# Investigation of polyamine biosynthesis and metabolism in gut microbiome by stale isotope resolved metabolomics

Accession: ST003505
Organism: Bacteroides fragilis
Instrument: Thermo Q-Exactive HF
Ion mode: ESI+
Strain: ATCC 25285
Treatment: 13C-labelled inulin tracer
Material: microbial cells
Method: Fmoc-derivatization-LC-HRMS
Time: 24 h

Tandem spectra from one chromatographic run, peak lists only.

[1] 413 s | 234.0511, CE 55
179.0860 <100> | 178.0779 <91> | 56.9656 <24> | 120.0811 <15> | 105.0339 <15> | 180.0891 <14> | 176.0054 <12> | 178.0211 <8> | 152.9895 <7> | 134.9788 <7> | 222.0109 <4> | 164.9896 <4> | 138.9734 <4> | 84.9603 <3> | 194.0160 <3> | 196.0314 <3> | 146.9787 <3> | 155.9400 <3> | 103.0546 <3> | 154.9687 <3> | 91.0548 <3> | 120.9631 <2>

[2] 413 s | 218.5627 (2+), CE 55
203.1433 <100> | 179.0860 <61> | 178.0778 <53> | 189.0548 <22> | 121.1015 <14> | 171.0443 <12> | 161.1327 <11> | 133.1015 <10> | 180.0892 <9> | 119.0858 <9> | 207.0651 <8> | 56.9656 <6> | 175.1482 <5> | 143.0494 <5> | 188.1195 <5> | 147.1172 <5> | 105.0704 <5> | 187.1118 <4> | 161.0963 <4> | 169.0284 <4> | 107.0860 <4> | 145.1013 <4>

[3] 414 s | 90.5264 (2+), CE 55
113.9639 <100> | 56.9657 <95> | 68.9528 <59> | 87.0047 <45> | 76.5158 <34> | 65.8288 <34> | 71.2087 <30> | 65.8381 <29> | 131.9740 <29> | 74.3053 <29> | 139.8583 <28> | 121.3463 <28> | 71.3406 <28> | 71.3703 <28> | 124.8846 <27> | 63.3082 <27> | 104.9819 <27> | 138.7373 <26> | 72.9856 <26> | 75.3194 <25> | 59.1464 <25> | 65.8682 <25>

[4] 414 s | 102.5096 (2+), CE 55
97.0081 <100> | 78.9977 <35> | 120.0239 <19> | 60.9873 <12>

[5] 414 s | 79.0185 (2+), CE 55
97.0081 <100> | 56.9656 <60> | 76.5159 <19> | 67.5106 <15> | 120.0239 <14> | 95.0496 <11> | 85.5210 <8> | 60.0452 <5> | 80.8780 <5> | 79.0219 <5> | 77.4314 <5> | 65.7798 <5> | 68.4069 <4> | 88.0237 <4> | 77.3966 <4> | 53.0394 <4> | 60.9873 <4> | 80.8358 <4> | 80.8513 <4> | 74.2538 <4> | 153.2182 <4> | 74.1440 <4>

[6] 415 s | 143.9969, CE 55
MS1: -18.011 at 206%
121.9665 <100> | 84.9603 <88> | 62.9298 <77> | 97.0081 <67> | 120.0239 <59> | 138.0344 <53> | 78.9977 <21> | 60.9872 <17>

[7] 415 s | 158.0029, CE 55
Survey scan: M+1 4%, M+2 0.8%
97.0081 <100> | 125.0028 <53> | 106.9924 <37> | 78.9977 <37> | 120.0239 <9> | 130.0082 <4> | 148.0185 <4> | 60.9872 <2>

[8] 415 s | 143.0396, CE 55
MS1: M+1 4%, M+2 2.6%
120.0239 <100> | 138.0343 <97> | 97.0082 <82> | 78.9977 <50> | 84.9603 <24>

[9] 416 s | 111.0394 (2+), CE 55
68.9529 <100> | 105.0038 <58> | 96.5314 <50> | 203.6018 <49> | 105.5367 <32> | 106.0047 <32> | 203.5901 <31> | 108.0392 <27> | 86.9932 <19> | 100.0248 <19> | 128.0195 <19> | 70.9426 <19> | 201.3216 <18> | 67.8124 <17> | 107.0012 <16> | 216.3187 <16> | 87.6108 <16> | 67.7965 <16> | 60.0813 <15> | 77.3600 <15> | 65.1635 <15> | 52.8024 <15>

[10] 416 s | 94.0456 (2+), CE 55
148.9691 <100> | 130.9585 <60> | 91.0018 <56> | 121.9584 <51> | 150.9659 <31> | 171.9852 <22> | 92.0003 <21> | 102.5096 <20> | 71.0299 <18> | 123.9552 <18> | 67.0551 <17> | 132.9555 <15> | 80.9321 <14> | 81.9967 <14> | 91.0549 <10> | 139.9686 <10> | 104.9086 <9> | 90.5314 <8> | 53.0396 <7> | 80.0353 <6> | 70.6863 <6> | 96.2708 <6>

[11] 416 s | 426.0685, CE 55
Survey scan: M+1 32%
179.0861 <100> | 178.0780 <56> | 56.9657 <42> | 273.0434 <35> | 176.9895 <33> | 241.0539 <33> | 195.0004 <24> | 180.0895 <20> | 138.9738 <18> | 170.9638 <18> | 255.0332 <15> | 155.9404 <12> | 84.0816 <12> | 266.0013 <12> | 120.9635 <12> | 161.9900 <12> | 259.0650 <10> | 180.0002 <10> | 119.9194 <10> | 137.9297 <8> | 176.0056 <8> | 156.9843 <6>

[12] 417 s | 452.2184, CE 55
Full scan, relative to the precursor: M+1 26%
179.0858 <100> | 178.0779 <46> | 180.0892 <9> | 84.0814 <8> | 169.0975 <5> | 210.1238 <5> | 70.0659 <4> | 141.0660 <4> | 139.0866 <3> | 167.1185 <3> | 195.1133 <3> | 56.0503 <3> | 213.1240 <2> | 85.0403 <2> | 127.0869 <2>

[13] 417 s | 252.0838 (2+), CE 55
179.0861 <100> | 178.0780 <83> | 120.0811 <30> | 146.0394 <22> | 281.0929 <21> | 299.1028 <20> | 182.0926 <17> | 184.0458 <17> | 180.0892 <15> | 240.0654 <13> | 182.0498 <12> | 139.0867 <11> | 167.0864 <10> | 162.0346 <10> | 183.0531 <9> | 134.0465 <9> | 190.0118 <9> | 121.0845 <8> | 111.0921 <8> | 180.0273 <8> | 258.0765 <8> | 84.0815 <8>

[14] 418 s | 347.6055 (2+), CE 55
179.0859 <100> | 178.0780 <51> | 272.0922 <10> | 180.0891 <9> | 202.6265 <6> | 125.0825 <5> | 304.8650 <4> | 81.0705 <3> | 254.0814 <3> | 202.1077 <3> | 145.0499 <3> | 290.1018 <3> | 81.0454 <3> | 426.1466 <3> | 229.0860 <3> | 202.6145 <2> | 126.0666 <2> | 315.1168 <2> | 211.0757 <2>

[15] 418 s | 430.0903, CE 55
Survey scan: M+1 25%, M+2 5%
179.0857 <100> | 146.0394 <69> | 178.0779 <57> | 180.0271 <39> | 190.0115 <26> | 162.0343 <24> | 181.0111 <16> | 134.0394 <13> | 144.0238 <11> | 183.0268 <10> | 169.0555 <10> | 180.0892 <8> | 208.0223 <8> | 163.0005 <7> | 145.0318 <7> | 97.0081 <5> | 165.0165 <5> | 142.9955 <5> | 116.0290 <4> | 135.0235 <3> | 56.0502 <3> | 128.0292 <3>

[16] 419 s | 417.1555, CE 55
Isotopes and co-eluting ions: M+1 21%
179.0858 <100> | 178.0779 <63> | 180.0891 <7> | 110.0717 <4> | 122.0713 <3>

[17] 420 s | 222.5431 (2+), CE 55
178.9713 <100> | 178.0779 <41> | 179.0861 <39> | 225.0431 <37> | 150.9765 <14> | 227.0226 <13> | 119.0494 <11> | 206.4454 <10> | 166.9714 <10> | 91.0549 <9> | 135.0443 <9> | 56.9656 <8> | 163.0392 <8> | 304.8686 <7> | 174.9851 <7> | 149.0235 <6> | 194.9662 <6> | 65.6982 <5> | 175.9847 <5> | 65.6576 <5> | 56.8075 <5> | 88.1183 <5>

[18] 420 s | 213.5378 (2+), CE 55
179.0860 <100> | 178.0779 <86> | 56.9656 <20> | 180.0891 <16> | 176.0056 <12> | 152.9895 <9> | 178.0209 <9> | 134.9789 <8> | 164.9895 <5> | 194.0158 <5> | 196.0317 <5> | 222.0107 <4> | 119.9191 <4> | 155.9401 <4> | 146.9789 <3> | 137.9298 <3> | 74.9762 <3> | 138.9738 <3> | 120.9634 <3> | 168.0007 <2> | 160.0286 <2> | 84.9604 <2>

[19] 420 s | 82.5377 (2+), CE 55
56.9656 <100> | 71.0299 <73> | 80.0351 <23> | 67.5107 <22> | 100.0250 <17> | 82.5378 <16> | 76.5159 <15> | 55.0551 <11> | 58.5054 <6> | 71.5301 <6> | 88.0237 <5> | 72.0287 <5> | 79.0186 <5> | 118.0351 <4> | 60.9586 <4> | 65.7233 <4> | 50.5169 <3> | 148.9686 <3> | 77.4919 <3> | 74.1534 <3> | 62.0247 <3> | 74.1558 <3>

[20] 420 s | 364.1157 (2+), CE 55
179.0858 <100> | 178.0779 <67> | 180.0891 <15> | 301.2933 <15> | 70.0659 <6> | 132.1023 <4> | 146.1178 <4> | 392.1884 <4> | 374.1770 <4> | 257.2672 <4> | 84.0814 <4> | 325.1455 <3> | 309.1504 <3> | 281.1559 <3> | 208.0549 <3> | 282.1407 <3> | 299.1659 <3> | 350.1775 <3> | 177.0704 <2> | 88.0764 <2> | 57.0708 <2> | 102.0918 <2>

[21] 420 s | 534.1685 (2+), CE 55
179.0859 <100> | 178.0780 <55> | 180.0892 <13> | 392.1879 <6> | 374.1775 <4> | 325.1456 <3> | 309.1507 <3> | 350.1780 <2> | 281.1558 <2>

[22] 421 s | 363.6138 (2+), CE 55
179.0859 <100> | 178.0779 <66> | 180.0891 <13> | 301.2930 <13> | 202.2760 <8> | 392.1882 <7> | 304.8685 <5> | 309.1503 <5> | 70.0659 <4> | 374.1767 <4> | 257.2669 <3> | 281.1555 <3> | 84.0814 <3> | 299.1662 <3> | 132.1022 <2> | 102.0918 <2> | 325.1451 <2> | 146.1174 <2> | 300.2896 <2> | 208.0550 <2> | 350.1761 <2>

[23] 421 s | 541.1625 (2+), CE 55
179.0858 <100> | 178.0779 <43> | 180.0893 <13> | 272.0917 <12> | 426.1484 <5> | 406.1760 <4> | 315.1168 <3> | 321.1243 <3> | 304.8834 <3> | 304.8608 <3> | 254.0818 <2> | 364.1657 <2>

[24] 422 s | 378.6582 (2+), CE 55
179.0858 <100> | 178.0778 <63> | 304.8746 <16> | 180.0892 <14> | 203.1730 <13> | 132.1021 <11> | 286.2740 <10> | 122.0549 <10> | 110.0716 <8> | 145.0496 <8> | 202.1078 <7> | 81.0705 <7> | 203.1614 <6> | 355.2067 <6> | 123.1172 <6> | 70.0659 <5> | 56.9657 <5> | 84.0815 <5> | 255.1175 <5> | 71.1030 <5> | 369.1949 <5> | 95.0860 <4>

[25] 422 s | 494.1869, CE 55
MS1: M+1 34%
179.0858 <100> | 178.0779 <62> | 246.1031 <56> | 228.0925 <29> | 180.0892 <10> | 244.0871 <8> | 200.0974 <8> | 218.1086 <8> | 229.0766 <6> | 272.0826 <6> | 70.0659 <5> | 84.0815 <4> | 290.0928 <4> | 217.0764 <4> | 247.1064 <4> | 105.0705 <4> | 226.0771 <3> | 201.0816 <3> | 193.0403 <3> | 174.0710 <3> | 194.1180 <3> | 304.8771 <2>

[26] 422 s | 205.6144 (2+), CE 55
179.0862 <100> | 178.0779 <83> | 149.0233 <71> | 56.9656 <60> | 149.0120 <18> | 180.0890 <17> | 55.0552 <17> | 160.0280 <16> | 304.8783 <15> | 121.0288 <15> | 178.0387 <14> | 253.1115 <12> | 188.0532 <12> | 93.0705 <9> | 120.0809 <9> | 231.0910 <9> | 71.0863 <9> | 57.0707 <9> | 122.9963 <8> | 167.0220 <8> | 81.0705 <8> | 217.0743 <8>

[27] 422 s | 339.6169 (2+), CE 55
179.0858 <100> | 178.0779 <65> | 180.0894 <10> | 242.0810 <9> | 112.1125 <6> | 84.0814 <6> | 81.0706 <4> | 260.0918 <4> | 145.0497 <3> | 256.1140 <3> | 268.1508 <3> | 244.0964 <3> | 201.0340 <3> | 119.0858 <2> | 183.0236 <2> | 60.7702 <2> | 254.0818 <2> | 177.0698 <2> | 355.1300 <2> | 60.0453 <2> | 123.1171 <2> | 107.0865 <2>

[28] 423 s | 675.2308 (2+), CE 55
179.0858 <100> | 178.0779 <48> | 272.0919 <13> | 180.0892 <10> | 406.1763 <9> | 426.1479 <8> | 202.1318 <5> | 315.1162 <5> | 364.1656 <5> | 254.0813 <3> | 304.8657 <3> | 321.1232 <3> | 290.1030 <2> | 211.0758 <2> | 295.1448 <2> | 309.1236 <2> | 339.1350 <2> | 388.1664 <2>

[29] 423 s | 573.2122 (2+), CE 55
179.0859 <100> | 178.0780 <39> | 180.0890 <13> | 272.0919 <7> | 426.1495 <4> | 406.1773 <3> | 315.1168 <3> | 84.0814 <2>

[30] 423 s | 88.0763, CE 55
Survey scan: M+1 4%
88.0763 <100> | 70.0659 <1>

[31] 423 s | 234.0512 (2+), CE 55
179.0859 <100> | 178.0779 <58> | 165.0701 <24> | 105.0340 <15> | 180.0891 <15> | 56.9656 <12> | 176.0055 <12> | 178.0211 <9> | 222.0110 <7> | 134.9790 <7> | 152.9894 <7> | 97.0081 <5> | 196.0316 <4> | 229.0653 <4> | 164.9896 <3> | 194.0163 <3> | 240.0214 <3> | 146.9789 <3> | 119.9192 <3> | 138.9737 <2> | 168.0004 <2> | 155.9401 <2>

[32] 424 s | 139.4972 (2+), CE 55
69.0343 <100> | 202.2452 <63> | 83.0498 <34> | 124.0886 <24> | 97.0654 <23> | 116.9722 <18> | 174.9853 <17> | 121.1017 <15> | 57.0708 <13> | 93.0704 <12> | 95.0860 <9> | 277.3039 <9> | 97.2483 <9> | 126.8009 <9> | 109.0651 <8> | 116.9663 <8> | 74.1898 <8> | 144.9255 <8> | 272.4484 <8> | 213.8723 <7> | 77.4415 <7> | 101.6428 <7>

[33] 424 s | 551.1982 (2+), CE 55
179.0858 <100> | 178.0779 <40> | 180.0892 <11> | 84.0814 <9> | 272.0921 <7> | 129.1026 <5> | 426.1485 <5> | 406.1771 <3> | 394.1950 <3> | 315.1169 <3> | 395.1983 <3> | 127.0870 <2>

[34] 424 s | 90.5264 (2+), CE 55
113.9642 <100> | 68.9529 <75> | 56.9657 <68> | 98.3188 <27> | 63.0567 <26> | 65.5844 <24> | 174.9137 <22> | 68.3242 <22> | 84.3829 <22> | 101.8367 <21> | 65.6027 <21> | 158.8033 <21> | 86.3093 <20> | 74.1813 <20> | 71.0719 <20> | 71.0669 <20>

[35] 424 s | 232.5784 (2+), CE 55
179.0859 <100> | 208.9552 <77> | 178.0779 <58> | 202.3275 <29> | 242.0815 <26> | 152.9651 <19> | 226.9653 <17> | 170.9758 <15> | 180.0886 <15> | 120.0812 <13> | 260.0923 <13> | 304.8830 <11> | 190.9446 <11> | 56.9656 <9> | 304.8618 <8> | 72.0451 <7> | 134.9550 <7> | 84.9605 <7> | 174.1283 <7> | 105.0341 <6> | 151.0328 <5> | 265.0971 <5>

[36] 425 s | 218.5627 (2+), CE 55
203.1433 <100> | 179.0862 <79> | 178.0779 <66> | 180.0892 <24> | 189.0549 <24> | 121.1017 <15> | 120.0811 <13> | 133.1015 <13> | 56.9657 <12> | 161.1327 <12> | 119.0860 <10> | 207.0657 <9> | 175.1484 <9> | 69.0343 <8> | 105.0704 <7> | 171.0443 <7> | 140.9917 <6> | 188.1199 <6> | 187.1116 <6> | 161.0963 <5> | 195.9584 <5> | 143.0494 <5>

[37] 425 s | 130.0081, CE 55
97.0081 <100> | 120.0239 <25> | 78.9977 <24> | 60.9873 <6> | 88.1127 <4> | 102.0136 <3>

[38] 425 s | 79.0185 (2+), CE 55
97.0081 <100> | 56.9657 <81> | 95.0497 <28> | 76.5158 <19> | 67.5107 <14> | 120.0241 <9> | 85.5211 <9> | 74.1859 <8> | 60.9874 <7> | 108.1298 <7> | 68.3788 <7> | 85.5746 <7> | 68.3544 <7> | 145.8928 <7> | 118.1583 <7> | 66.2249 <6> | 52.5367 <6> | 66.3771 <6> | 90.1707 <6> | 72.9378 <6> | 50.4659 <6> | 71.1608 <6>

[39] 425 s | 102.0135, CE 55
97.0082 <100> | 78.9977 <32> | 60.9873 <11>

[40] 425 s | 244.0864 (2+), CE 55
179.0860 <100> | 178.0779 <74> | 242.0814 <52> | 260.0920 <25> | 180.0891 <15> | 57.0707 <10> | 240.0660 <8> | 201.0186 <7> | 265.0978 <7> | 62.0609 <6> | 224.0709 <6> | 120.0812 <5> | 238.0499 <5> | 56.9656 <5> | 71.0864 <4> | 258.0765 <4> | 283.1078 <3> | 189.0183 <3> | 70.0658 <3> | 225.0551 <3> | 286.0711 <3> | 184.0284 <3>

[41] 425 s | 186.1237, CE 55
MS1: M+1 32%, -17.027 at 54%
85.0403 <100> | 113.0350 <54> | 169.0974 <54> | 84.0814 <28> | 141.1023 <17> | 88.0222 <11> | 69.0707 <10> | 56.9657 <10> | 96.0813 <7> | 112.0761 <7> | 114.0428 <6> | 70.0659 <5> | 124.0760 <5> | 55.0551 <4> | 186.1237 <4> | 97.0081 <4> | 83.0863 <4> | 95.0497 <3> | 79.0217 <3> | 84.9605 <3> | 163.0387 <2> | 57.0708 <2>

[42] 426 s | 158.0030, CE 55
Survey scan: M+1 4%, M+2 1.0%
97.0081 <100> | 125.0028 <56> | 106.9924 <40> | 78.9977 <38> | 120.0239 <10> | 130.0082 <5> | 148.0186 <5> | 60.9873 <3>

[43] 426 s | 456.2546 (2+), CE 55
179.0859 <100> | 178.0779 <40> | 70.0659 <27> | 110.0717 <16> | 180.0892 <15> | 202.1802 <7> | 178.1342 <6> | 304.8672 <5> | 229.1546 <3> | 165.0700 <3> | 260.0819 <3> | 234.1031 <2> | 202.1687 <2>

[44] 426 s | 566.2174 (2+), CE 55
179.0859 <100> | 178.0779 <51> | 180.0891 <14> | 392.1870 <5> | 304.8760 <5> | 374.1782 <3> | 84.0815 <3> | 325.1461 <2> | 272.0928 <2> | 299.1671 <2> | 309.1514 <2>

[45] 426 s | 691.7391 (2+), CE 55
179.0859 <100> | 178.0779 <56> | 180.0891 <17> | 392.1874 <11> | 155.1180 <8> | 202.4147 <8> | 350.1778 <6> | 374.1772 <6> | 309.1504 <6> | 325.1460 <5> | 127.0869 <5> | 304.8671 <5> | 281.1552 <4> | 169.0973 <4> | 156.1022 <3> | 113.0713 <2> | 299.1661 <2>

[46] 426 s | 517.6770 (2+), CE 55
179.0860 <100> | 178.0779 <52> | 180.0891 <19> | 340.0823 <6> | 322.0716 <4> | 392.1873 <3> | 84.0814 <3> | 470.1390 <3> | 309.1499 <3> | 296.0917 <3> | 146.0601 <2> | 393.1912 <2>

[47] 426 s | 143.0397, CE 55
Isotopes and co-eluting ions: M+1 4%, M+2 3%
138.0344 <100> | 97.0081 <98> | 120.0240 <89> | 78.9978 <45> | 60.9874 <23> | 84.9605 <21> | 143.0401 <12> | 101.0034 <12> | 102.0135 <12> | 102.9913 <11>

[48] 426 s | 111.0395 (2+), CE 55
68.9528 <100> | 105.0037 <92> | 105.5366 <75> | 96.5313 <67> | 86.9933 <54> | 208.2187 <39> | 106.0045 <34> | 70.9426 <33> | 77.3730 <28> | 77.3755 <27> | 93.0704 <26> | 77.3041 <25> | 79.8003 <24> | 77.8001 <24> | 65.6490 <23> | 71.1629 <23> | 69.0705 <23> | 87.9938 <23> | 140.3682 <23> | 67.0552 <23> | 71.2014 <23> | 74.1597 <22>

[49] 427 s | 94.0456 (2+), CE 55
148.9689 <100> | 91.0017 <55> | 121.9581 <49> | 130.9584 <44> | 150.9659 <29> | 171.9847 <18> | 67.0549 <16> | 132.9554 <16> | 92.0001 <14> | 71.0298 <13> | 102.5095 <13> | 81.9967 <11> | 123.9552 <11> | 104.9082 <10> | 80.9319 <10> | 166.9793 <9> | 91.0546 <8> | 139.9686 <7> | 91.4819 <7> | 80.0350 <7> | 102.9899 <7> | 100.4873 <6>

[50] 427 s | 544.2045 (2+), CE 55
179.0857 <100> | 178.0778 <47> | 180.0891 <11> | 392.1874 <5> | 155.1181 <5> | 325.1450 <3> | 374.1765 <3> | 169.0975 <2> | 309.1513 <2> | 84.0814 <2> | 112.1125 <2>

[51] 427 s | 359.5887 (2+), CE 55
179.0858 <100> | 178.0779 <70> | 203.7523 <11> | 180.0889 <9> | 84.0813 <8> | 145.0495 <6> | 81.0704 <6> | 304.8806 <6> | 110.0969 <5> | 155.1178 <5> | 112.1123 <4> | 304.8604 <4> | 87.0447 <4> | 153.1021 <3> | 714.0450 <3> | 283.2636 <3> | 69.0705 <3> | 102.0918 <3> | 80.5646 <3> | 99.0445 <2> | 71.0174 <2> | 384.8329 <2>

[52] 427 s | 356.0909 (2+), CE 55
179.0860 <100> | 178.0779 <69> | 180.0891 <25> | 84.0814 <5> | 155.1179 <4> | 81.0705 <3> | 112.1122 <3> | 153.1024 <2> | 270.0536 <2> | 123.1171 <2> | 227.0480 <2> | 181.0925 <2> | 173.0010 <2>

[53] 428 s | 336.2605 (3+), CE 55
202.1075 <100> | 179.0860 <98> | 304.8699 <75> | 145.0497 <70> | 102.0918 <69> | 81.0705 <67> | 84.0815 <65> | 283.2633 <62> | 123.1171 <54> | 178.0779 <45> | 180.0889 <24> | 340.3206 <21> | 85.0655 <19> | 143.0943 <19> | 95.0861 <19> | 99.0446 <16> | 70.0658 <14> | 226.1030 <13> | 71.0866 <13> | 251.0818 <13> | 101.0240 <12> | 718.4012 <12>

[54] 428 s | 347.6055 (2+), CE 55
179.0859 <100> | 178.0779 <66> | 272.0918 <15> | 180.0891 <12> | 211.0758 <4> | 315.1162 <4> | 254.0816 <4> | 229.0865 <3> | 304.8651 <3> | 426.1476 <3> | 290.1024 <3> | 406.1778 <2> | 260.0746 <2> | 266.1183 <2> | 252.1027 <2>

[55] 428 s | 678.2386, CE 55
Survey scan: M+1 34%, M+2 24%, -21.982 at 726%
179.0860 <100> | 178.0779 <61> | 279.1793 <33> | 390.2117 <18> | 180.0892 <18> | 456.1693 <11> | 220.1056 <10> | 135.0530 <8> | 372.2014 <8> | 149.0686 <8> | 248.1371 <8> | 234.1215 <7> | 272.0919 <7> | 121.0376 <7> | 330.1472 <6> | 262.1526 <5> | 305.1591 <5> | 303.1798 <5> | 360.2010 <5> | 289.1637 <4> | 177.0632 <4> | 304.8775 <4>

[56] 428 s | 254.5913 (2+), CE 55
227.0815 <100> | 163.0390 <44> | 181.0761 <42> | 179.0859 <11> | 209.0713 <10> | 215.0493 <8> | 197.0389 <6> | 154.0651 <5> | 178.0775 <5> | 165.0699 <4> | 183.0806 <4> | 133.0286 <4> | 204.3476 <4> | 211.0544 <3> | 304.8816 <3> | 211.0754 <3> | 185.0389 <2> | 204.3591 <2> | 182.0603 <2> | 135.0440 <2>

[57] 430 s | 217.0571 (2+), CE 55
179.0858 <100> | 178.0779 <47> | 170.0126 <35> | 86.0970 <28> | 180.0891 <14> | 56.9656 <13> | 152.0019 <10> | 188.0233 <10> | 128.1071 <8> | 206.0336 <8> | 138.9947 <8> | 142.0177 <6> | 193.0287 <5> | 224.0442 <5> | 105.0338 <4> | 86.0607 <4> | 87.1004 <4> | 203.5954 <3> | 68.0502 <3> | 192.9778 <3> | 170.1177 <3> | 160.0281 <3>

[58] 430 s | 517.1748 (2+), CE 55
179.0858 <100> | 178.0779 <49> | 180.0890 <15> | 392.1868 <7> | 203.1198 <4> | 309.1502 <3> | 374.1766 <3> | 304.8803 <3> | 281.1555 <3> | 299.1665 <2>

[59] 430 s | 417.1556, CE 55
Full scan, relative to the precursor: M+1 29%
179.0858 <100> | 178.0779 <62> | 180.0892 <9> | 122.0717 <4> | 110.0717 <3> | 116.0709 <2> | 202.9954 <2>

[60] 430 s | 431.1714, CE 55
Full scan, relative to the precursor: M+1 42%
179.0858 <100> | 178.0779 <64> | 180.0890 <10> | 110.0717 <6> | 146.0394 <5> | 136.0872 <2> | 202.9599 <2>

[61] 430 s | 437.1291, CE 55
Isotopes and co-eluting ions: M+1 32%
179.0861 <100> | 178.0779 <50> | 180.0896 <32> | 181.0924 <16> | 166.0976 <4> | 174.0342 <4> | 167.1009 <4> | 214.1341 <3> | 68.0504 <2> | 197.1082 <2> | 84.0816 <2>

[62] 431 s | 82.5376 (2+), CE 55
56.9656 <100> | 71.0298 <60> | 67.5106 <20> | 80.0351 <19> | 100.0249 <18> | 82.5378 <15> | 76.5160 <14> | 55.0551 <11> | 60.9586 <7> | 79.0186 <6> | 59.5220 <5> | 58.5055 <5> | 118.0352 <4> | 62.0248 <4> | 88.0239 <4> | 148.9691 <4> | 72.0287 <3> | 67.0425 <3> | 71.1053 <3> | 108.9874 <3> | 71.0615 <3> | 58.9989 <3>

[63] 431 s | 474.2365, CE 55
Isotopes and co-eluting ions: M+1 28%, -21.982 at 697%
179.0862 <100> | 178.0779 <70> | 180.0893 <22> | 252.1684 <21> | 304.8685 <13> | 70.0659 <6> | 210.1580 <4> | 73.9000 <4> | 342.1395 <4> | 211.9650 <4> | 193.9559 <4> | 80.1068 <4> | 84.0814 <3> | 351.3943 <3> | 415.4423 <3> | 91.9801 <3> | 123.0367 <3>
